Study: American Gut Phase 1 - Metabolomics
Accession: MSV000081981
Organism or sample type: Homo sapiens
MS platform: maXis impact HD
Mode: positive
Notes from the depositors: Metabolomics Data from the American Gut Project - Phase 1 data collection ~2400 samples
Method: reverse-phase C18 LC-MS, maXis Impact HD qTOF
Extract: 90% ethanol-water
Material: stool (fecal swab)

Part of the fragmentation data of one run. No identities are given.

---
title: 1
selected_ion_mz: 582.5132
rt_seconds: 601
masses: [76.042,81.032,135.124,221.143,233.133,243.157,247.138,261.203,264.266,280.303,298.303,299.304,313.268,326.274,340.286,341.274,464.246,496.291,544.579,548.541,561.549,564.534,565.538,566.549,567.554,579.359,579.498,579.547]
heights: [22,18,15,17,25,18,23,21,53,35,29,21,22,33,61,33,17,18,16,24,18,16,18,100,17,16,20,26]

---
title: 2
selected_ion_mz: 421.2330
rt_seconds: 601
masses: [98.984,146.983,196.129,200.199,205.113,215.133,231.274,256.243,321.136,337.105,350.981,363.213,404.439,419.281,419.424,421.227]
heights: [6,14,6,17,11,6,13,12,45,8,7,9,11,16,8,100]

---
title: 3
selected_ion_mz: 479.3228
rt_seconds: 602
masses: [98.985,124.941,137.060,164.085,167.065,188.069,227.198,237.109,267.163,309.273,311.139,343.223,413.235,436.365,461.368,477.144,477.213,479.326]
heights: [10,11,7,6,7,6,7,5,9,4,9,4,5,5,5,6,6,100]

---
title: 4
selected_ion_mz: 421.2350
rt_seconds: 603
masses: [116.003,140.051,146.985,197.119,221.058,223.043,223.111,256.262,263.120,321.146,348.971,353.255,373.323,374.314,403.319,419.278,419.366,421.235]
heights: [4,4,7,5,2,4,3,4,3,6,3,3,3,3,5,7,3,100]

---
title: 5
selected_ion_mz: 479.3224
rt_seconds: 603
masses: [98.985,124.936,136.047,213.140,256.261,305.141,311.144,341.133,357.234,396.349,410.005,439.361,465.391,474.235,477.223,477.302,477.417,479.326]
heights: [26,8,11,7,5,8,12,8,6,6,9,6,9,5,5,5,5,100]

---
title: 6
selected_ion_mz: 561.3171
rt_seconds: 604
masses: [87.044,124.083,195.042,249.174,262.245,264.267,299.311,318.235,328.334,335.174,353.311,415.238,437.433,467.032,479.321,485.350,505.994,515.317,516.241,528.520,529.282,546.524,547.518,552.141,558.425,558.450,559.381,559.514]
heights: [3,6,3,3,3,20,3,3,4,3,3,3,3,3,3,3,3,4,3,3,3,13,4,4,4,6,100,22]

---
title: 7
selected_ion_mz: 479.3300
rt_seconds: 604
masses: [98.983,135.965,152.149,227.203,256.235,282.268,289.163,311.131,420.260,435.298,436.350,461.267,465.367,475.470,476.407,477.378,479.327]
heights: [37,7,6,4,5,7,4,9,6,4,5,4,4,5,7,5,100]

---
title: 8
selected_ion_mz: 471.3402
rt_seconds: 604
masses: [87.047,96.089,97.099,133.087,158.965,256.170,299.301,300.056,363.196,400.997,408.247,412.947,464.352,468.429,469.197,469.311]
heights: [66,70,45,38,49,55,53,34,43,43,38,38,43,53,38,100]

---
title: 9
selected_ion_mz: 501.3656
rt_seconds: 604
masses: [87.043,168.075,199.098,204.134,233.059,241.116,265.162,276.107,282.274,308.207,311.293,319.219,352.322,399.235,455.215,457.287,457.322,458.284,458.342,498.315,498.354,499.316,499.378,501.373]
heights: [15,10,14,6,7,9,9,11,10,19,8,6,12,11,10,12,7,9,11,15,7,17,24,100]

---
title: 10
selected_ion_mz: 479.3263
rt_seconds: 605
masses: [79.056,87.043,98.983,116.996,123.118,124.939,140.009,177.130,252.045,267.182,283.186,309.036,311.131,359.285,402.388,410.996,431.068,435.362,436.353,459.400,461.271,463.534,476.401,477.194,477.275,477.322,477.430,479.326]
heights: [7,7,32,5,8,12,7,8,5,11,5,9,8,6,6,9,9,12,7,6,11,7,7,9,6,12,6,100]

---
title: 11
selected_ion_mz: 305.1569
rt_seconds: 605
masses: [113.056,135.115,159.116,212.241,290.235,303.079,303.135,305.157]
heights: [6,7,5,6,4,7,5,100]

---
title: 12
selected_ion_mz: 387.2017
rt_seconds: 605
masses: [89.061,109.106,157.085,241.082,272.167,283.148,339.205,339.342,341.191,342.206,343.197,344.121,355.214,372.231,378.153,384.295,385.126,385.178,385.218,385.255,385.288,387.199]
heights: [4,4,3,3,2,4,2,3,6,4,3,2,3,3,3,4,2,2,4,21,12,100]

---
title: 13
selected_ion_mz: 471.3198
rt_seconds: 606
masses: [87.044,101.070,105.069,149.130,167.058,199.151,283.177,303.136,421.215,423.329,425.678,441.792,469.174,469.320]
heights: [65,46,65,54,76,49,54,78,51,51,92,54,100,49]

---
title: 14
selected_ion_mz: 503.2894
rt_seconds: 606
masses: [161.134,219.152,233.072,258.167,266.924,283.137,311.292,321.118,357.181,373.244,380.979,415.230,434.963,437.214,443.344,446.253,455.956,457.270,458.291,458.353,463.936,493.740,500.377,501.323,501.371]
heights: [17,16,21,17,29,16,15,19,18,13,19,22,17,13,13,13,12,26,13,11,15,14,21,36,100]

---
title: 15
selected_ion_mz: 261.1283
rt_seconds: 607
masses: [92.078,98.084,147.084,148.078,204.063,219.091,258.282,261.132]
heights: [7,4,5,7,5,3,4,100]

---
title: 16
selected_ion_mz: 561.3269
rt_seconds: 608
masses: [229.000,230.198,262.245,264.266,278.827,303.136,310.315,360.199,409.814,409.970,437.222,443.274,457.270,501.515,515.313,517.329,518.936,536.537,555.461,557.886,558.453,558.848,559.126,559.250,559.382,559.529,559.578,561.323]
heights: [4,5,4,7,5,5,7,4,4,4,6,4,4,5,10,10,5,5,6,6,11,5,6,4,81,30,4,100]

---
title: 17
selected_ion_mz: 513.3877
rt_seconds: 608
masses: [147.038,221.177,243.257,256.268,277.256,282.280,283.262,393.252,414.408,446.996,459.045,469.309,473.289,495.403,510.261,511.034,511.271,511.329,511.397,513.384]
heights: [90,15,20,26,36,29,59,17,16,19,13,44,13,20,13,13,20,34,16,100]

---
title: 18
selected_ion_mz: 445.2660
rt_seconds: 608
masses: [122.967,227.075,277.067,278.067,312.289,357.182,358.033,360.031,395.235,399.244,400.238,430.270,442.360,442.802,443.302]
heights: [13,35,14,21,16,13,13,15,19,41,32,18,17,12,100]

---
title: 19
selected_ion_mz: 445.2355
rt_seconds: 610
masses: [80.947,101.096,118.084,140.065,193.106,323.694,341.180,354.825,399.254,400.249,400.877,443.263,443.302,443.336,445.241]
heights: [7,5,6,6,3,5,4,6,12,6,5,7,34,24,100]

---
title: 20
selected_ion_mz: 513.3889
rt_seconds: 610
masses: [90.064,147.047,176.966,178.229,216.164,226.950,243.058,247.087,284.267,367.036,411.312,417.266,431.200,445.248,447.213,450.231,455.257,465.379,470.323,499.461,510.233,511.280,511.397,511.822]
heights: [77,85,59,87,56,56,49,44,56,100,56,77,56,97,62,41,49,72,49,44,62,92,87,56]

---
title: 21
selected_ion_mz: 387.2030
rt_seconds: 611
masses: [109.100,149.024,164.145,168.070,179.140,249.183,283.152,341.197,343.042,385.246,385.293,387.200]
heights: [5,6,6,9,7,7,7,10,4,12,19,100]

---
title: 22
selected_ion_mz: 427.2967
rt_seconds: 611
masses: [119.087,133.074,133.159,170.161,175.027,203.057,222.065,222.979,226.097,247.246,262.151,299.232,334.005,341.187,360.920,373.307,387.014,396.859,424.480,425.214,425.276,425.463,427.302]
heights: [10,8,8,9,7,5,5,5,10,9,5,5,4,6,9,5,7,6,7,6,15,10,100]

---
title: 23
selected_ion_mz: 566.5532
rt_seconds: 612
masses: [90.976,195.172,214.261,223.155,249.263,264.269,265.251,266.285,282.281,283.245,283.269,284.297,285.733,299.302,302.297,303.311,311.315,313.289,480.309,527.022,548.544,549.543,550.563,563.356,563.518,564.072,564.347,566.555]
heights: [8,10,11,16,9,15,9,28,19,9,16,25,9,17,20,9,21,11,8,13,59,43,9,15,16,10,9,100]

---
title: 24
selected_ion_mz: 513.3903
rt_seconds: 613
masses: [113.066,121.101,126.054,133.020,133.084,140.143,147.038,148.042,215.149,241.223,251.136,256.266,257.259,261.204,299.306,337.051,343.154,384.943,439.345,447.220,469.326,483.213,510.258,510.348,510.832,511.162,511.251,511.838]
heights: [44,51,60,95,35,47,100,51,65,46,53,39,44,40,32,35,47,40,32,37,33,32,40,49,37,30,60,56]

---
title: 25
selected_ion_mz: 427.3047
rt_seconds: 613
masses: [149.095,165.095,239.133,258.953,303.108,304.002,311.221,320.308,401.337,409.378,424.485,424.733,425.271,427.303]
heights: [9,10,9,8,13,11,6,8,6,8,10,11,12,100]

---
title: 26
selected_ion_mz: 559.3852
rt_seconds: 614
masses: [87.044,169.948,177.127,206.011,225.101,225.237,226.118,254.982,257.896,261.220,296.247,320.146,340.248,457.239,457.276,470.323,479.290,500.368,503.352,511.499,515.281,515.325,517.838,539.415,556.341,556.450,557.401,559.380]
heights: [11,5,10,6,5,5,6,5,5,7,7,5,5,4,9,7,4,4,5,4,5,13,5,6,6,5,5,100]

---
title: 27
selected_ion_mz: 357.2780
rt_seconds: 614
masses: [107.083,121.101,133.087,138.051,149.128,155.185,159.115,163.111,173.132,177.163,188.116,189.126,190.884,201.165,209.155,229.197,247.169,261.192,289.169,311.174,335.013,339.227,339.256,341.224,355.244,355.287,357.274]
heights: [9,11,8,5,8,7,6,12,10,5,6,4,7,11,6,5,16,10,6,10,12,4,4,6,14,18,100]

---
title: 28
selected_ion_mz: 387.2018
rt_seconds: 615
masses: [196.023,263.159,307.149,316.303,341.198,342.192,385.209,385.255,385.290,387.197]
heights: [4,3,3,4,9,3,7,29,6,100]

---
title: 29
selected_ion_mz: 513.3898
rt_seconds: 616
masses: [81.074,119.008,282.280,291.088,457.252,465.379,468.397,469.314,510.195,510.436,510.564,510.954,511.243,511.277,511.367,511.388,511.820,513.393]
heights: [28,45,21,18,16,22,15,21,15,29,24,25,21,24,15,17,21,100]

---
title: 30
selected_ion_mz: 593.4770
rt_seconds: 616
masses: [133.086,267.233,284.297,285.281,289.158,296.279,298.310,300.221,303.151,310.311,311.305,328.322,335.187,371.348,387.237,393.211,435.291,475.223,546.413,553.324,560.547,589.539,590.424,590.839,591.260,591.366,591.426,593.469]
heights: [4,6,10,7,6,4,4,4,4,4,6,5,5,4,6,5,4,6,6,5,7,4,8,4,4,6,21,100]
